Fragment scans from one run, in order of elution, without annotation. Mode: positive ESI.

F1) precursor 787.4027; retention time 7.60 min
787.4033,55 397.1802,33 383.2009,34 381.1853,122 379.1695,22 369.1852,25 367.1696,44 351.1749,128 337.1588,1000 329.1924,22 319.1481,22 310.1476,41 307.1479,28 305.1322,23 283.1505,69 275.1220,38 207.0987,298 177.0881,322

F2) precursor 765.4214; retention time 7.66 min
653.2665,30 643.2455,27 639.2449,26 622.1588,29 573.4868,32 566.3851,29 471.0062,27 396.9485,26 373.2898,27 329.1933,50 283.1509,268 275.2101,28 253.1407,91 223.1302,55 220.1444,26 207.0989,1000 177.0883,902 163.0730,27

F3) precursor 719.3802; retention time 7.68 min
283.1507,359 253.1405,199 239.1249,54 237.1093,95 223.1303,72 207.0989,1000 177.0883,682 163.0726,47

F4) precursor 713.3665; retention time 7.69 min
651.3293,37 369.1855,215 367.1699,216 337.1589,1000 261.1066,23 207.0988,61 177.0882,40

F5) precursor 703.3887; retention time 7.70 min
329.1927,46 283.1506,274 253.1405,98 237.1092,35 223.1302,37 207.0988,1000 177.0882,721

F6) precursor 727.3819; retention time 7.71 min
665.3451,507 651.3299,259 633.3186,24 427.2274,108 413.2114,69 383.2010,417 369.1853,100 351.1752,125 337.1588,1000 307.1482,28 293.1324,74 283.1507,43 273.1065,36 261.1066,190 253.1406,35 207.0987,363 177.0882,427 163.0725,33

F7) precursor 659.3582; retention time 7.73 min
301.1611,21 283.1506,275 269.1351,29 253.1404,67 239.1249,26 237.1092,33 223.1301,33 207.0988,1000 177.0882,916 163.0726,99

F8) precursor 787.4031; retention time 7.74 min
787.4031,22 757.3929,30 413.2123,29 383.2014,160 381.1858,163 369.1862,22 351.1756,43 337.1591,857 283.1507,317 253.1405,29 207.0989,1000 177.0883,749 91.9269,28

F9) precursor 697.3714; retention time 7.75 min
683.2167,34 615.4885,35 594.1396,37 560.7495,36 399.1963,59 383.2018,107 367.1703,702 351.1752,353 337.1592,1000 321.1277,170 317.1405,35 312.0001,36 261.1068,160 207.0990,131 177.0884,139 141.9268,39 121.8754,34 89.0597,54

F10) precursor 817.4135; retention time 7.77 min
817.4156,48 595.3593,41 570.0320,38 548.7980,43 437.9046,38 397.1808,370 381.1858,209 367.1702,125 337.1591,1000 310.1481,39 305.1327,145 283.1508,49 282.2550,42 275.1220,53 221.1145,70 207.0989,384 177.0883,530 91.9277,67

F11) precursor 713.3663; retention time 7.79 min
399.1959,282 369.1852,84 367.1698,1000 337.1588,811 307.1478,40 305.1324,81 261.1064,37 207.0988,27 177.0882,28

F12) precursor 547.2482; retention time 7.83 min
540.4986,81 514.9127,67 507.3268,66 472.6862,75 452.4112,68 443.6705,84 369.1853,124 347.9019,70 337.1588,1000 306.0495,72 275.9804,65 273.0363,65 246.0509,73 207.0989,316 177.0883,212 175.0131,65 103.8792,64 98.9479,64

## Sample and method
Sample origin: Methanobacterium
Acquired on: Q-Exactive
This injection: method: Q-Exactive, MS2 high resolution; treatment: unlabelled
Dataset: Methanobacter - Natural Product screen
